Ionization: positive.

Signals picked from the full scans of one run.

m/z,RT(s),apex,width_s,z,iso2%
220.023,104,7.8e3,19,-,-
187.056,104,6.6e3,11,-,-
273.955,104,1.7e4,26,-,-
160.987,104,1.6e4,25,-,-
79.018,104,8.5e3,51,-,-
334.029,105,8.3e3,3,2,-
159.027,106,1.3e4,5,-,-
291.051,106,2.4e4,3,-,-
134.117,106,1.4e4,8,1,-
123.054,106,8.1e3,1,-,-
290.944,109,8.5e3,5,-,-
167.012,109,9.3e3,23,-,-
417.202,109,5.9e3,3,2,-
246.206,110,2.6e4,3,1,-
192.064,110,1.7e4,3,1,-
146.060,110,1.1e4,3,-,-
209.093,110,1.0e4,3,-,-
136.074,110,5.6e3,2,-,-
209.090,110,9.0e3,4,-,-
351.164,111,1.4e4,2,2,-
486.546,112,5.1e3,2,-,-
630.084,112,2.4e4,2,-,-
330.060,112,5.5e3,2,-,-
346.034,112,4.0e4,2,-,-
112.050,112,3.3e4,2,-,-
542.068,112,3.3e4,2,-,-
327.060,112,3.1e4,2,2,-
653.108,112,2.4e4,2,-,-
136.061,112,2.1e4,2,-,-
334.517,112,1.2e4,2,-,-
278.071,112,1.1e4,1,2,-
338.046,112,1.1e4,2,2,-
388.009,112,9.7e3,2,2,-
668.029,112,9.1e3,2,-,-
397.011,112,7.9e3,2,-,-
355.541,112,7.0e3,2,-,-
330.056,112,6.2e3,3,-,-
518.054,113,5.7e3,3,1,-
152.057,113,3.9e4,2,-,-
669.105,113,2.3e4,2,1,-
354.029,113,2.3e4,2,2,-
550.114,113,1.4e4,2,1,-
556.004,113,9.1e3,2,-,-
153.040,113,8.3e3,2,-,-
294.537,113,7.2e3,2,-,-
335.057,113,6.8e3,2,-,-
263.068,113,2.0e4,4,1,8
479.580,113,1.5e4,2,2,-
310.175,113,1.4e4,6,1,-
707.047,113,5.4e3,2,-,-
498.556,114,8.2e3,2,2,-
254.161,114,5.5e3,3,-,-
333.173,114,5.2e3,3,-,-
453.066,114,7.4e3,2,-,-
210.053,114,5.2e3,3,1,-
149.060,114,3.9e4,3,1,-
369.113,114,3.9e4,2,-,-
102.046,114,2.8e4,2,-,-
91.054,114,2.7e4,2,1,-
119.072,114,2.1e4,2,-,-
131.049,114,1.9e4,2,-,-
267.029,114,1.6e4,3,-,-
93.070,114,1.5e4,3,1,-
77.039,114,1.4e4,3,1,-
204.033,114,1.3e4,2,-,-
301.999,114,1.2e4,3,-,-
120.868,114,1.2e4,1,-,-
333.989,114,1.2e4,3,-,-
572.135,114,1.1e4,2,-,-
117.057,114,7.3e3,2,-,-
245.058,114,7.1e3,3,-,-
391.093,114,6.3e3,2,-,-
246.206,114,1.8e4,3,-,-
188.068,114,1.2e4,2,-,-
234.059,114,8.8e3,3,-,-
453.061,114,7.7e3,3,-,-
281.113,115,6.5e3,3,-,-
447.056,115,5.0e3,3,-,-
306.050,115,1.0e4,2,-,-
589.135,115,6.2e3,2,-,-
573.143,116,8.7e3,1,-,-
462.099,116,8.1e3,2,-,-
367.149,116,1.9e4,2,-,-
298.114,116,1.6e4,1,1,-
440.088,116,8.6e3,1,2,-
593.300,117,1.8e4,2,1,7
216.194,117,7.1e3,2,-,-
376.099,117,5.0e3,2,-,-
262.083,117,8.5e3,3,-,-
480.252,117,7.7e3,2,-,-
355.940,117,5.0e3,2,-,-
240.102,118,2.4e4,2,-,-
250.093,118,3.6e4,2,-,-
342.165,118,1.1e4,2,-,-
310.129,118,2.5e4,3,-,-
328.139,118,9.7e3,3,-,-
552.735,118,5.1e3,2,2,-
305.085,119,2.1e4,2,-,-
509.221,119,1.1e4,2,2,-
127.050,119,9.6e3,1,-,-
185.023,119,7.0e3,16,-,-
377.139,119,6.8e3,1,-,-
408.225,119,6.7e3,2,2,-
487.236,119,6.5e3,2,-,-
170.545,119,5.1e3,2,-,-
327.048,119,8.4e3,2,-,-
257.975,120,6.4e3,6,-,-
359.539,120,5.9e3,2,-,-
292.685,120,5.3e3,1,-,-
364.873,120,2.2e4,2,3,-
255.945,120,1.1e4,7,-,-
165.047,120,7.2e3,20,-,-
154.990,121,6.3e3,130,-,-
376.101,121,5.3e3,2,-,-
316.053,121,3.5e4,1,-,-
88.951,121,2.9e4,1,-,-
198.939,121,2.2e4,1,-,-
88.021,121,1.5e4,1,-,-
188.918,121,1.3e4,2,-,-
318.872,121,1.1e4,2,-,-
259.989,121,9.8e3,2,-,-
77.037,121,8.8e3,1,-,-
337.201,121,6.0e3,2,-,-
315.678,122,1.8e4,1,1,-
329.677,122,7.5e3,2,-,-
446.197,122,2.7e4,2,2,-
297.804,122,2.1e4,2,-,-
285.152,122,1.8e4,2,-,-
427.437,122,1.6e4,1,-,-
348.103,122,1.3e4,2,-,-
438.212,122,1.3e4,2,2,-
387.186,122,1.0e4,2,-,-
283.127,122,8.5e3,2,-,-
465.171,122,6.1e3,2,-,-
430.228,122,6.1e3,2,-,-
426.661,122,1.2e4,2,-,-
214.584,123,1.5e4,2,-,-
206.071,123,5.1e3,2,-,-
170.060,123,2.7e4,2,1,-
472.237,123,2.2e4,3,1,6
195.612,123,1.0e4,2,-,-
204.134,123,1.0e4,2,-,-
159.091,123,9.1e3,2,-,-
132.080,123,7.3e3,2,-,-
130.065,123,6.7e3,1,-,-
255.598,123,5.4e3,3,-,-
472.241,123,1.9e4,3,-,-
502.250,124,2.8e4,2,1,5
377.669,124,2.3e4,2,2,-
716.380,124,1.1e4,2,1,-
349.691,124,5.3e3,2,-,-
395.905,125,8.3e3,3,3,-
513.096,125,8.0e3,2,1,-
443.112,125,7.0e3,2,1,-
405.158,125,3.8e4,2,1,-
361.170,125,1.6e4,2,-,-
340.070,125,1.2e4,2,-,-
222.055,125,7.8e3,1,-,-
172.309,126,1.5e4,2,-,-
239.966,126,6.0e3,23,-,-
438.721,126,5.2e3,2,1,-
331.135,126,7.5e3,2,-,-
220.117,127,3.3e4,2,-,-
481.242,127,1.3e4,3,1,-
383.025,127,5.7e3,2,-,-
382.161,127,8.2e3,2,-,-
252.071,128,1.7e4,3,-,-
299.189,128,1.0e4,2,-,-
334.112,128,1.0e4,2,-,-
310.175,128,5.5e3,2,-,-
327.161,128,8.1e3,1,-,-
406.199,129,2.3e4,2,-,-
461.251,129,2.1e4,2,-,-
390.211,129,1.5e4,3,1,-
250.103,129,8.2e3,2,-,-
425.176,129,8.0e3,2,2,-
456.241,129,7.4e3,3,-,-
204.134,129,6.3e3,2,-,-
231.630,129,5.4e3,2,-,-
521.270,129,3.6e4,2,2,-
247.128,129,2.4e4,2,-,-
307.506,129,2.4e4,2,3,-
407.211,129,1.9e4,2,-,-
360.499,129,1.8e4,2,3,-
533.256,129,1.0e4,2,1,-
201.123,129,9.5e3,2,-,-
460.748,129,9.2e3,2,1,-
286.106,129,8.3e3,2,-,-
230.883,129,6.2e3,1,-,-
450.265,129,5.7e3,2,-,-
229.118,129,5.4e3,2,-,-
120.081,129,1.8e4,3,-,-
344.683,129,1.4e4,2,2,-
540.244,129,7.9e3,3,2,-
223.109,130,1.3e4,2,-,-
366.548,130,5.6e3,2,-,-
257.975,131,6.6e3,11,-,-
118.122,131,6.3e3,21,-,-
508.249,131,1.2e4,2,1,-
408.881,131,1.1e4,2,-,-
409.222,132,6.2e3,2,-,-
384.555,132,5.9e3,2,3,-
289.118,132,5.1e3,2,-,-
126.101,132,5.1e3,4,-,-
207.110,132,3.6e4,2,1,-
185.127,132,9.0e3,1,-,-
218.974,132,5.1e3,23,-,-
488.212,132,5.1e3,2,-,-
128.019,132,1.6e4,230,-,-
516.762,132,9.0e3,2,1,-
324.700,132,8.1e3,2,2,-
218.151,132,6.9e3,8,-,-
126.991,132,5.0e3,15,-,-
200.604,132,6.6e3,2,-,-
70.013,132,5.4e3,128,-,-
543.278,133,2.3e4,2,1,-
291.114,133,9.0e3,2,2,-
203.066,133,7.3e3,2,-,-
400.196,133,6.2e3,2,-,-
593.327,133,4.0e4,2,1,-
316.143,133,2.7e4,2,2,-
349.207,133,6.5e3,2,1,-
402.188,133,5.9e3,2,2,-
417.244,133,2.9e4,2,1,-
373.198,133,1.9e4,2,1,-
392.172,133,7.6e3,2,2,-
637.288,133,7.2e3,2,1,-
373.695,133,6.8e3,2,-,-
615.311,133,6.6e3,3,1,44
359.265,133,5.3e3,3,-,-
344.181,133,5.3e3,3,-,-
630.343,134,4.0e4,2,1,-
356.206,134,2.4e4,2,2,-
213.158,134,1.9e4,2,-,-
365.555,134,1.1e4,1,-,-
366.712,134,1.0e4,2,-,-
365.907,134,8.7e3,2,-,-
185.164,134,8.5e3,2,-,-
403.158,134,7.9e3,2,-,-
395.171,134,7.8e3,2,2,-
261.785,134,7.1e3,2,-,-
256.462,134,3.3e4,2,-,-
472.756,134,2.2e4,2,2,-
430.230,134,1.2e4,2,1,-
376.196,134,1.0e4,3,-,-
388.152,134,7.7e3,2,2,-
298.042,134,6.8e3,7,-,-
606.312,135,8.4e3,2,-,-
424.695,135,8.8e3,3,-,-
185.023,135,7.6e3,54,-,-
606.318,135,7.4e3,3,-,-
296.159,135,5.8e3,2,-,-
420.258,135,5.6e3,2,-,-
206.048,135,5.6e3,2,-,-
390.212,135,1.9e4,2,-,-
586.336,135,1.9e4,2,2,-
532.283,135,1.7e4,2,-,-
285.622,135,1.5e4,2,-,-
461.248,135,1.1e4,2,-,-
480.261,135,9.5e3,2,2,-
273.955,135,7.8e3,8,-,-
576.250,135,7.0e3,2,1,-
404.218,135,6.0e3,2,3,-
266.648,136,2.8e4,2,2,-
532.289,136,1.7e4,3,-,-
229.152,136,1.4e4,3,-,-
403.877,136,8.8e3,2,-,-
270.191,136,5.2e3,3,-,-
368.216,136,1.2e4,2,2,-
318.176,136,4.0e4,2,3,-
142.976,136,2.6e4,25,-,-
330.824,136,1.2e4,2,3,-
495.735,136,8.8e3,2,2,-
502.248,136,6.7e3,3,-,-
251.629,136,6.5e3,2,-,-
451.265,136,6.4e3,2,-,-
236.073,136,6.0e3,4,-,-
312.170,137,8.0e3,2,3,-
291.103,137,7.0e3,2,-,-
446.261,137,3.1e4,3,1,-
366.188,137,2.4e4,2,3,-
359.656,137,1.3e4,3,-,-
557.784,137,1.2e4,2,2,-
680.355,137,9.4e3,6,1,-
360.182,137,5.4e3,2,3,-
207.112,137,5.3e3,3,-,-
427.906,138,7.7e3,2,-,-
165.047,138,7.3e3,16,-,-
240.108,138,6.1e3,3,3,-
239.966,138,6.0e3,7,-,-
236.070,138,5.2e3,15,-,-
136.061,138,7.5e3,4,-,-
235.109,138,5.2e3,2,-,-
277.103,138,5.0e3,3,-,-
298.097,138,2.0e4,3,1,-
255.942,138,1.2e4,6,-,-
139.018,138,9.1e3,226,-,-
272.933,138,7.3e3,21,-,-
330.203,138,5.8e3,3,-,-
345.150,138,2.7e4,2,-,-
375.187,138,7.3e3,2,-,-
230.141,138,5.0e3,6,-,-
566.255,139,7.0e3,2,2,-
428.226,139,6.6e3,2,-,-
641.829,139,5.6e3,2,-,-
126.990,139,5.1e3,8,-,-
629.361,139,2.2e4,2,1,-
537.791,139,2.0e4,2,2,-
346.858,139,1.2e4,2,3,-
334.152,139,1.1e4,2,-,-
348.176,139,3.0e4,2,1,-
673.323,139,8.0e3,2,1,-
423.256,139,7.6e3,2,2,-
243.181,140,2.3e4,2,2,-
346.219,140,1.1e4,2,-,-
434.571,140,1.1e4,2,3,-
148.111,140,9.7e3,2,-,-
651.341,140,9.3e3,2,1,-
217.080,140,6.5e3,3,-,-
159.092,140,3.7e4,2,-,-
188.318,140,3.6e4,2,-,-
132.081,140,3.2e4,2,1,-
117.058,140,3.1e4,2,-,-
115.054,140,2.8e4,2,-,-
289.049,140,2.3e4,2,-,-
142.065,140,1.8e4,2,-,-
227.078,140,1.8e4,3,-,-
243.044,140,1.1e4,2,-,-
306.038,140,9.5e3,3,-,-
160.076,140,8.3e3,2,-,-
447.133,140,6.6e3,2,-,-
622.325,140,1.8e4,3,-,-
130.065,140,1.8e4,2,1,-
442.994,140,8.3e3,2,2,-
498.264,140,7.9e3,2,-,-
279.089,140,7.8e3,3,-,-
372.999,140,6.7e3,3,-,-
631.813,140,5.2e3,3,-,-
329.194,140,5.1e3,2,-,-
91.054,140,5.1e3,2,-,-
498.064,141,1.4e4,2,-,-
622.078,141,1.3e4,3,2,-
497.862,141,9.0e3,3,-,-
622.833,141,6.8e3,2,-,-
491.608,141,5.8e3,3,3,-
443.242,141,7.0e3,2,-,-
590.316,141,2.9e4,3,2,-
416.244,141,2.5e4,2,2,-
590.064,141,1.9e4,2,2,-
439.243,141,1.0e4,2,3,-
547.968,141,1.0e4,2,-,-
472.452,141,9.9e3,2,-,-
594.807,141,9.3e3,3,2,-
472.249,141,8.1e3,3,-,-
338.496,141,5.8e3,2,-,-
574.475,141,5.5e3,3,-,-
520.748,141,5.1e3,2,-,-
708.361,142,2.0e4,2,-,-
325.520,142,1.5e4,2,3,-
566.890,142,1.4e4,2,-,-
567.094,142,1.3e4,2,-,-
566.691,142,9.3e3,2,-,-
529.274,142,8.0e3,2,-,-
567.291,142,6.9e3,2,-,-
480.242,142,5.0e3,3,-,-
590.058,142,1.6e4,3,2,-
708.106,142,1.2e4,2,2,-
487.771,142,9.0e3,2,-,-
708.862,142,7.9e3,3,-,-
410.977,142,6.8e3,2,2,-
422.146,142,5.1e3,2,-,-
386.629,142,2.0e4,2,2,-
734.298,142,1.9e4,2,1,10
410.230,142,1.6e4,2,-,-
335.856,142,6.4e3,2,-,-
316.143,142,5.7e3,2,-,-
257.975,142,5.3e3,19,-,-
577.260,143,8.1e3,2,1,-
441.331,143,5.3e3,1,-,-
114.091,143,1.7e4,2,-,-
304.185,143,1.0e4,2,-,-
281.113,143,6.8e3,1,-,-
410.462,143,1.3e4,2,-,-
375.131,143,9.4e3,2,-,-
372.218,143,9.1e3,2,2,-
528.616,143,7.9e3,2,3,-
682.040,143,6.3e3,2,-,-
559.589,143,5.5e3,2,-,-
546.941,143,1.8e4,2,3,-
490.269,143,1.7e4,2,-,-
800.927,143,1.1e4,2,2,-
509.606,143,1.1e4,2,3,-
396.717,143,8.6e3,2,-,-
396.967,143,7.7e3,2,-,-
490.940,143,6.5e3,2,-,-
457.249,143,5.5e3,1,-,-
437.260,144,3.5e4,2,2,-
245.093,144,2.0e4,2,-,-
490.612,144,1.4e4,2,-,-
525.287,144,7.2e3,2,-,-
